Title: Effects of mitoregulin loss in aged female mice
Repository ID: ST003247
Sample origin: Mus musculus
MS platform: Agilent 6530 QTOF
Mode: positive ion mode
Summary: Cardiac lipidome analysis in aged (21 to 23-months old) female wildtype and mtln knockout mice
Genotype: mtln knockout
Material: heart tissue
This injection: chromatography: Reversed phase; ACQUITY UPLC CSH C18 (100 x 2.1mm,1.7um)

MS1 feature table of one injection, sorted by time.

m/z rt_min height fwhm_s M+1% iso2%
1585.165 7.26 1.0e4 5 66 43
828.555 7.26 5.1e3 9 62 -
610.404 7.26 2.4e3 6 90 -
567.912 7.28 1.6e4 6 70 -
450.430 7.28 1.1e4 6 38 -
659.495 7.28 9.7e3 6 81 -
1134.815 7.28 5.8e3 6 71 33
1317.972 7.28 2.1e3 6 86 -
1545.184 7.29 1.1e4 4 87 47
995.606 7.29 8.4e3 6 63 51
856.582 7.29 3.9e3 8 - -
509.504 7.29 3.1e3 6 37 -
439.998 7.29 2.5e3 5 87 -
610.625 7.29 1.7e3 4 44 -
775.588 7.30 2.6e4 4 49 17
788.545 7.30 1.9e4 3 49 -
906.607 7.30 9.3e3 6 53 19
840.586 7.30 5.7e3 6 - -
1511.168 7.30 4.6e3 5 92 -
853.642 7.30 2.6e3 6 - -
889.580 7.30 2.3e3 5 53 -
867.659 7.30 2.2e3 15 - -
1561.181 7.32 1.4e4 5 86 56
1519.154 7.32 1.3e4 6 93 -
1537.181 7.32 1.2e4 6 95 -
1560.133 7.32 7.5e3 14 - -
1482.062 7.32 3.3e3 6 94 50
1522.142 7.32 2.4e3 3 - -
743.605 7.33 2.6e4 6 47 13
692.559 7.33 1.5e4 8 44 11
603.535 7.33 4.7e3 11 39 -
738.510 7.33 2.6e3 5 - -
1469.119 7.33 2.5e3 6 94 48
1528.107 7.33 2.3e3 9 - -
840.713 7.33 1.6e3 5 - -
1536.102 7.34 4.2e3 6 - -
1488.046 7.34 1.9e3 6 80 -
803.606 7.34 1.6e3 3 - -
1464.041 7.35 1.9e4 5 89 42
750.750 7.37 2.1e4 4 - -
849.646 7.37 1.2e4 8 59 21
1518.046 7.37 6.9e3 5 - -
607.510 7.37 1.7e3 6 57 -
1021.619 7.39 4.2e3 7 66 53
1494.085 7.39 3.7e3 6 83 -
928.654 7.39 1.7e3 10 102 -
605.316 7.40 1.8e4 6 36 8
860.617 7.40 1.6e4 9 - -
517.887 7.40 5.6e3 13 27 -
1526.064 7.41 2.5e4 5 93 49
1544.099 7.41 1.3e4 6 - -
1546.106 7.41 7.1e3 8 - -
1034.761 7.41 5.9e3 11 64 26
802.578 7.41 2.6e3 14 - -
619.440 7.41 1.9e3 8 141 -
1024.620 7.41 1.7e3 9 48 -
1490.058 7.42 1.1e4 6 90 45
865.650 7.42 1.0e4 6 60 -
1520.086 7.42 4.7e3 6 78 -
1588.143 7.42 3.3e3 7 - -
433.330 7.42 3.2e3 6 57 -
718.573 7.43 2.1e4 8 44 -
518.388 7.43 3.6e3 11 43 -
475.379 7.43 2.0e3 11 - -
1570.106 7.45 1.2e4 7 94 55
396.420 7.45 1.0e4 6 27 -
1209.783 7.45 4.2e3 6 80 41
468.666 7.45 2.0e3 6 67 -
1517.086 7.46 1.2e4 6 54 -
483.523 7.46 3.2e3 6 40 -
845.615 7.46 1.9e3 3 - -
1403.971 7.46 1.7e3 6 99 53
861.640 7.47 1.4e4 6 52 16
875.663 7.47 9.3e3 6 61 24
702.494 7.47 6.0e3 6 90 -
1564.102 7.47 3.1e3 6 93 -
647.458 7.47 3.1e3 6 62 -
1596.129 7.47 3.0e3 8 84 -
656.523 7.47 2.7e3 6 48 -
497.540 7.47 2.1e3 6 39 -
1581.111 7.48 4.9e3 8 - -
838.589 7.48 3.5e3 4 - -
151.096 7.48 3.5e3 21 - -
242.283 7.48 2.1e3 33 - -
338.341 7.48 1.8e3 33 - -
300.201 7.49 4.6e3 24 16 -
186.058 7.49 3.6e3 9 - -
1192.799 7.49 3.4e3 5 77 -
606.508 7.49 1.9e3 6 - -
1594.122 7.49 1.8e3 4 - -
771.584 7.50 8.0e3 5 - -
288.289 7.50 6.1e3 23 23 -
522.598 7.50 4.7e3 7 46 -
1547.110 7.50 4.2e3 7 - -
1578.111 7.50 2.9e3 4 - -
391.284 7.50 2.7e3 21 32 -
194.117 7.50 2.6e3 22 - -
502.320 7.50 1.7e3 9 - -
763.554 7.50 1.6e3 15 - -
118.086 7.52 1.1e4 11 - -
195.122 7.52 1.0e4 23 10 -
239.148 7.52 8.5e3 23 16 -
224.127 7.52 6.9e3 11 - -
765.543 7.52 6.9e3 3 - -
134.117 7.52 6.8e3 11 - -
801.082 7.52 4.0e3 4 131 -
222.112 7.52 3.0e3 9 - -
256.176 7.52 3.0e3 9 - -
789.536 7.52 3.0e3 3 - -
316.320 7.52 3.0e3 21 - -
534.393 7.52 2.9e3 4 - -
344.228 7.52 2.8e3 23 22 -
1562.097 7.52 2.6e3 4 - -
415.212 7.52 2.2e3 23 - -
376.298 7.52 2.0e3 25 - -
432.243 7.52 1.8e3 23 - -
330.335 7.52 1.8e3 10 - -
826.577 7.53 3.4e3 4 58 -
283.175 7.53 3.0e3 24 - -
658.533 7.53 2.9e3 4 - -
1264.892 7.53 2.5e3 3 - -
1199.784 7.53 1.9e3 3 - -
121.051 7.53 1.7e3 23 - -
872.558 7.54 8.6e3 4 53 -
736.570 7.54 3.1e3 3 - -
571.429 7.54 2.8e3 3 - -
1614.138 7.54 2.1e3 4 - -
1628.194 7.55 1.6e4 4 94 67
1606.174 7.55 1.2e4 4 97 -
711.568 7.55 9.7e3 4 40 -
821.619 7.55 9.5e3 6 - -
1576.157 7.55 8.9e3 4 96 75
1618.174 7.55 5.0e3 6 80 -
1626.168 7.55 4.9e3 5 - -
1638.174 7.55 4.6e3 3 98 -
1587.167 7.55 3.3e3 5 - -
921.707 7.55 2.2e3 3 - -
954.607 7.56 1.4e4 5 58 21
1600.135 7.56 1.4e4 4 103 -
1690.173 7.56 1.1e4 10 118 65
845.595 7.56 8.1e3 11 103 -
840.605 7.56 5.6e3 5 - -
800.571 7.56 5.2e3 6 - -
935.720 7.56 4.4e3 12 58 -
1262.390 7.56 4.4e3 9 141 -
1679.184 7.56 4.3e3 8 208 -
1644.188 7.58 1.0e4 8 106 59
839.633 7.60 2.1e4 6 - -
149.142 7.60 5.5e3 4 - -
149.255 7.60 4.5e3 4 - -
148.916 7.60 4.4e3 4 - -
149.029 7.61 5.4e3 4 - -
837.267 7.62 2.4e4 8 - -
1565.197 7.64 2.4e4 7 109 51
1694.203 7.65 9.5e3 6 110 63
745.593 7.67 1.9e4 16 31 -
754.544 7.67 1.7e4 6 46 -
1626.149 7.67 9.3e3 8 108 -
736.918 7.68 6.9e3 5 - -
1465.163 7.68 4.1e3 5 88 -
1458.087 7.68 3.5e3 4 92 -
1629.670 7.68 3.3e3 4 - -
979.610 7.68 2.8e3 5 - -
1212.875 7.68 2.7e3 4 - -
1631.169 7.68 2.1e3 4 - -
1484.103 7.69 1.3e4 5 95 43
1590.139 7.69 5.6e3 6 97 -
796.079 7.69 2.9e3 4 - -
1607.147 7.69 2.9e3 6 - -
859.594 7.69 2.5e3 9 - -
873.562 7.69 2.5e3 6 - -
1604.172 7.69 2.5e3 6 - -
1500.084 7.69 2.3e3 3 94 -
1213.375 7.69 1.9e3 3 - -
756.553 7.71 2.1e4 6 - -
780.570 7.71 8.1e3 5 - -
1642.674 7.71 1.8e3 3 146 -
1612.153 7.72 3.7e3 6 50 -
1592.659 7.72 2.1e3 3 195 -
1491.175 7.73 5.2e3 5 91 49
718.575 7.73 4.5e3 7 50 -
830.571 7.73 3.7e3 11 - -
964.651 7.73 3.1e3 5 65 -
816.589 7.73 2.2e3 6 - -
283.175 7.73 1.8e3 5 - -
1510.119 7.74 1.4e4 6 98 56
1616.157 7.74 6.3e3 6 113 -
809.086 7.74 4.1e3 5 - -
1516.128 7.74 4.1e3 6 - -
1508.113 7.74 2.4e3 6 86 -
1605.665 7.74 2.0e3 4 - -
1529.141 7.74 2.0e3 6 123 -
647.459 7.74 1.9e3 4 - -
822.603 7.75 2.3e4 8 51 16
709.502 7.75 3.1e3 5 94 -
1532.137 7.75 3.1e3 5 78 -
300.201 7.75 2.4e3 7 - -
1199.867 7.75 2.1e3 4 89 -
1005.624 7.75 2.0e3 5 82 -
1619.165 7.75 1.9e3 8 - -
1138.861 7.75 1.8e3 3 - -
864.631 7.75 1.7e3 6 - -
118.122 7.77 1.8e4 8 8 -
130.159 7.77 1.5e4 9 11 -
1517.188 7.77 1.2e4 4 91 55
1542.142 7.77 1.2e4 4 92 -
1536.135 7.77 1.1e4 5 87 50
766.568 7.77 8.9e3 6 45 -
772.079 7.77 6.8e3 4 - -
1534.125 7.77 4.8e3 6 89 -
706.574 7.77 4.7e3 7 47 -
195.122 7.77 4.6e3 9 - -
847.688 7.77 3.7e3 4 - -
801.089 7.77 3.2e3 5 109 -
1151.369 7.77 2.8e3 4 123 -
1568.663 7.77 2.7e3 3 - -
1188.374 7.77 2.6e3 4 124 -
134.117 7.77 2.4e3 7 - -
1583.162 7.77 2.0e3 4 - -
1162.358 7.77 1.8e3 3 119 -
798.591 7.78 1.5e4 6 49 23
780.588 7.78 1.1e4 6 51 -
1460.105 7.78 6.4e3 4 100 50
730.542 7.78 6.3e3 4 - -
765.575 7.78 6.3e3 3 - -
703.558 7.78 2.2e3 4 - -
534.391 7.78 1.8e3 3 78 -
753.570 7.79 2.0e4 4 31 -
1593.181 7.79 3.8e3 5 - -
1551.145 7.79 2.7e3 5 - -
1544.152 7.80 1.4e4 6 88 -
1526.121 7.80 7.0e3 10 90 -
1575.138 7.80 6.4e3 3 57 29
930.606 7.80 2.8e3 4 47 -
1564.147 7.80 1.7e3 6 - -
1626.147 7.81 1.9e4 11 91 -
682.541 7.81 9.1e3 6 50 -
816.579 7.82 3.6e3 13 - -
911.722 7.82 2.1e3 11 67 -
813.257 7.84 6.4e3 6 - -
121.198 7.85 2.9e3 5 - -
794.910 7.86 2.0e4 7 - -
119.221 7.86 4.4e3 6 - -
117.359 7.86 4.2e3 6 - -
119.014 7.86 3.9e3 6 - -
117.462 7.86 3.9e3 5 - -
120.990 7.86 3.4e3 6 - -
121.093 7.86 3.3e3 5 - -
1518.097 7.86 3.3e3 7 107 -
120.885 7.86 3.0e3 5 - -
119.428 7.86 2.9e3 6 - -
209.252 7.86 2.6e3 4 - -
208.996 7.86 1.9e3 4 - -
120.782 7.86 1.7e3 7 - -
117.256 7.87 4.8e3 5 - -
119.118 7.87 4.7e3 4 - -
119.324 7.87 3.8e3 6 - -
651.536 7.87 2.4e3 8 55 -
117.051 7.87 2.3e3 4 - -
121.301 7.87 2.2e3 6 - -
209.508 7.87 2.0e3 4 - -
121.611 7.87 1.7e3 6 - -
893.675 7.88 7.1e3 11 64 -
118.912 7.88 2.2e3 6 - -
825.612 7.88 1.7e3 13 - -
726.544 7.90 2.5e4 9 47 13
850.467 7.90 1.8e3 3 - -
1672.218 7.91 9.5e3 6 92 49
879.659 7.91 8.3e3 11 59 22
1610.123 7.91 6.9e3 6 89 56
574.921 7.91 1.8e3 4 77 -
538.520 7.92 1.2e4 6 44 -
1607.113 7.92 9.1e3 10 48 -
1084.656 7.92 4.7e3 6 78 47
520.509 7.92 4.0e3 5 33 -
1671.207 7.92 3.6e3 7 - -
771.608 7.92 3.4e3 11 - -
1658.204 7.92 3.0e3 6 91 -
1641.161 7.92 2.3e3 13 - -
895.680 7.92 1.7e3 9 - -
815.556 7.93 1.3e4 6 30 -
692.523 7.93 1.1e4 6 41 12
1070.642 7.93 8.5e3 6 85 51
1542.091 7.93 3.8e3 6 96 -
753.594 7.93 3.6e3 7 - -
605.551 7.93 3.5e3 6 53 -
1569.139 7.93 3.1e3 11 - -
831.567 7.93 2.4e3 15 - -
1651.163 7.93 2.4e3 4 68 46
1643.171 7.93 1.8e3 18 - -
858.599 7.94 9.3e3 7 48 -
1625.175 7.94 9.0e3 8 - -
1654.195 7.94 2.2e3 7 - -
703.570 7.94 2.0e3 21 - -
733.622 7.96 2.1e4 7 - -
1624.200 7.96 2.0e4 11 - -
1612.157 7.96 3.5e3 5 76 -
938.613 7.96 3.4e3 6 51 -
756.584 7.96 3.2e3 6 - -
1206.800 7.96 2.8e3 4 86 66
746.607 7.96 2.4e3 5 - -
817.593 7.96 1.8e3 9 - -
822.094 7.96 1.7e3 9 72 -
1547.178 7.97 9.3e3 8 51 -
840.609 7.97 6.0e3 3 - -
1605.191 7.98 1.8e4 4 - -
1600.167 7.98 1.2e4 8 - -
1601.147 7.98 9.1e3 7 - -
1536.135 7.98 4.4e3 5 - -
810.092 7.98 3.5e3 7 - -
1538.144 7.98 2.3e3 8 - -
1623.655 7.98 1.8e3 6 - -
1564.151 7.98 1.7e3 6 77 -
1609.663 7.98 1.7e3 6 83 94
791.592 7.99 8.1e3 4 - -
785.593 7.99 4.3e3 21 - -
728.572 7.99 3.8e3 6 48 -
1619.172 7.99 3.5e3 11 - -
789.249 7.99 2.8e3 4 - -
1520.162 7.99 2.8e3 6 86 48
841.599 7.99 2.4e3 6 - -
1510.089 7.99 2.1e3 8 95 -
582.509 7.99 2.0e3 7 - -
797.600 8.00 1.3e4 8 73 -
1594.172 8.00 1.1e4 6 95 -
1504.132 8.00 6.2e3 6 90 49
780.576 8.00 6.0e3 5 53 -
887.721 8.00 4.8e3 7 58 21
844.621 8.00 3.9e3 9 60 -
1593.160 8.00 3.2e3 15 - -
1190.390 8.00 3.0e3 4 141 -
1609.172 8.00 2.4e3 7 - -
802.587 8.00 2.2e3 10 - -
1583.684 8.00 2.0e3 3 - -
1607.676 8.00 2.0e3 4 154 -
1594.672 8.00 1.8e3 4 123 -
1586.667 8.00 1.7e3 5 76 -
824.578 8.01 9.4e3 4 - -
856.583 8.01 4.6e3 6 - -
873.702 8.01 3.6e3 7 - -
1201.380 8.01 2.6e3 4 121 -
876.576 8.01 2.4e3 6 53 -
720.549 8.03 7.7e3 5 - -
756.568 8.03 2.3e3 6 - -
1660.210 8.03 2.2e3 8 54 -
1598.655 8.03 2.0e3 6 88 83
1634.206 8.04 1.9e4 5 102 57
872.599 8.04 2.0e3 4 - -
828.581 8.04 1.9e3 9 - -
1577.135 8.05 9.2e3 5 - -
564.535 8.05 7.4e3 6 45 -
1583.131 8.05 2.8e3 7 - -
1530.142 8.05 2.0e3 12 - -
659.978 8.05 1.8e3 18 - -
738.543 8.06 1.1e4 6 46 26
871.605 8.06 5.6e3 4 26 -
1639.155 8.06 2.1e3 4 123 -
1531.178 8.06 2.0e3 5 - -
1616.161 8.07 1.2e4 6 102 58
1486.097 8.07 5.0e3 6 96 51
698.594 8.07 3.6e3 6 48 -
658.541 8.09 6.7e3 7 - -
691.487 8.09 3.0e3 12 - -
627.534 8.09 1.8e3 6 56 -
791.552 8.10 2.6e4 7 - -
1558.092 8.10 1.6e4 6 93 -
758.578 8.10 1.5e4 11 47 -
764.557 8.10 1.2e4 6 53 -
855.658 8.10 1.2e4 7 - -
869.674 8.10 9.1e3 8 - -
1528.131 8.10 3.4e3 9 83 -
659.530 8.10 2.9e3 4 - -
1533.116 8.10 1.7e3 4 102 -
608.525 8.11 8.9e3 6 40 10
856.648 8.11 7.4e3 6 - -
1513.128 8.11 5.6e3 9 74 -
1516.130 8.11 2.6e3 6 78 57
632.525 8.11 2.3e3 6 39 -
830.570 8.12 4.8e3 47 - -
1586.131 8.12 3.5e3 9 - -
391.286 8.12 2.6e3 17 - -
624.419 8.12 2.2e3 5 72 -
1558.593 8.12 1.7e3 6 90 59
1023.636 8.13 2.0e4 6 61 52
797.618 8.13 2.0e4 7 34 -
684.556 8.13 9.1e3 6 48 15
740.553 8.13 3.0e3 7 52 -
1543.127 8.13 2.7e3 9 - -
754.604 8.13 2.5e3 17 41 -
846.633 8.14 7.5e3 8 57 -
816.565 8.14 7.3e3 4 47 -
1600.139 8.14 2.4e3 4 - -
390.312 8.14 2.3e3 18 - -
1604.159 8.16 1.1e4 9 - -
118.086 8.16 9.8e3 14 11 -
842.610 8.16 5.2e3 5 50 -
884.614 8.16 4.3e3 5 58 -
1630.175 8.16 3.9e3 6 95 57
857.588 8.16 3.8e3 4 - -
151.096 8.16 3.1e3 16 - -
